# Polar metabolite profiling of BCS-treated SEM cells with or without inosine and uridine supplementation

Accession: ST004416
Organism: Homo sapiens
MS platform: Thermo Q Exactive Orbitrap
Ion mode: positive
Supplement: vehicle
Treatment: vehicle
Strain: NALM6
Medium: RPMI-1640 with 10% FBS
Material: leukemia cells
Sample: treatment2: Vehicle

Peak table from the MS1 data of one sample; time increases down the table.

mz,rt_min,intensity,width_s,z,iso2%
164.143,3.76,1.4e5,68,-,-
665.463,3.76,1.3e5,28,-,-
475.012,3.76,1.0e5,7,-,-
203.062,3.76,8.2e4,7,-,-
158.117,3.78,2.5e5,22,-,-
184.133,3.78,1.3e5,9,-,-
521.337,3.78,1.0e5,9,-,-
605.357,3.78,9.8e4,22,-,-
214.091,3.78,9.7e4,10,-,-
422.337,3.80,1.2e5,35,-,-
190.086,3.80,1.1e5,15,-,-
415.231,3.80,9.3e4,20,-,-
713.445,3.80,9.1e4,10,-,-
174.107,3.80,7.9e4,7,-,-
377.233,3.82,1.6e5,23,-,-
604.058,3.82,1.4e5,18,-,-
147.080,3.82,1.2e5,46,-,-
721.505,3.82,9.8e4,9,-,-
130.086,3.82,8.6e4,12,-,-
418.008,3.84,3.9e5,59,-,-
118.065,3.84,2.0e5,35,-,-
158.090,3.84,1.7e5,25,-,-
90.547,3.84,1.2e5,22,-,-
322.294,3.84,1.1e5,17,-,-
282.279,3.84,9.6e4,8,-,-
131.034,3.84,9.3e4,13,-,-
489.360,3.84,9.1e4,7,-,-
188.092,3.84,9.0e4,14,-,-
395.970,3.84,7.0e4,17,-,-
413.789,3.86,3.1e5,7,-,-
697.953,3.86,1.5e5,10,-,-
131.049,3.86,1.1e5,28,-,-
291.060,3.86,9.8e4,28,-,-
370.278,3.86,8.9e4,21,-,-
176.175,3.86,7.9e4,9,-,-
267.083,3.86,7.2e4,40,-,-
414.984,3.88,1.4e5,7,-,-
186.222,3.88,1.4e5,24,-,-
171.103,3.88,1.3e5,17,-,-
103.054,3.88,1.2e5,24,-,-
548.504,3.88,1.2e5,49,-,-
254.108,3.88,1.1e5,24,-,-
152.107,3.88,9.8e4,28,-,-
607.372,3.88,7.2e4,8,-,-
199.116,3.89,1.7e5,17,-,-
413.944,3.89,1.2e5,13,-,-
72.050,3.89,1.1e5,14,-,-
120.044,3.89,9.0e4,16,-,-
818.928,3.89,8.9e4,13,-,-
612.555,3.89,8.7e4,9,-,-
794.569,3.89,7.5e4,7,-,-
319.020,3.89,6.7e4,9,-,-
121.084,3.91,3.9e5,24,-,-
216.087,3.91,1.1e5,13,-,-
362.156,3.91,7.7e4,28,-,-
81.394,3.93,1.3e5,17,-,-
217.140,3.93,1.2e5,26,-,-
175.116,3.93,1.1e5,29,-,-
178.118,3.93,1.1e5,23,-,-
179.064,3.93,1.0e5,56,-,-
752.514,3.93,9.9e4,7,-,-
368.264,3.93,9.9e4,28,-,-
216.196,3.93,9.1e4,39,-,-
290.268,3.93,8.5e4,9,-,-
129.066,3.93,8.5e4,9,-,-
399.748,3.93,8.3e4,14,-,-
780.551,3.93,7.3e4,8,-,-
433.329,3.93,6.7e4,9,-,-
111.081,3.95,3.3e5,24,-,-
413.772,3.95,2.3e5,10,-,-
118.088,3.95,1.7e5,17,-,-
778.571,3.95,9.1e4,44,-,-
326.254,3.95,8.7e4,13,-,-
782.472,3.95,7.9e4,16,-,-
175.144,3.97,4.0e5,26,-,-
128.107,3.97,1.4e5,36,-,-
353.324,3.97,1.0e5,9,-,-
315.174,3.97,9.4e4,43,-,-
730.570,3.97,8.0e4,24,-,-
562.845,3.97,8.0e4,12,-,-
138.091,3.97,6.8e4,7,-,-
139.119,3.99,6.7e5,5,-,-
414.059,3.99,1.6e5,15,-,-
443.273,3.99,1.6e5,18,-,-
673.410,4.01,1.1e5,7,-,-
246.170,4.01,1.0e5,18,-,-
561.331,4.01,9.0e4,7,-,-
767.575,4.01,7.9e4,7,-,-
172.169,4.01,6.4e4,9,-,-
414.066,4.03,1.4e5,8,-,-
824.484,4.03,1.2e5,21,-,-
188.128,4.03,9.5e4,16,-,-
200.184,4.03,9.1e4,14,-,-
142.123,4.03,8.8e4,20,-,-
252.109,4.03,8.6e4,8,-,-
83.060,4.05,6.3e5,14,-,-
254.124,4.05,3.6e5,21,-,-
368.425,4.05,8.3e4,16,-,-
381.170,4.05,7.1e4,6,-,-
414.234,4.07,4.0e5,15,-,-
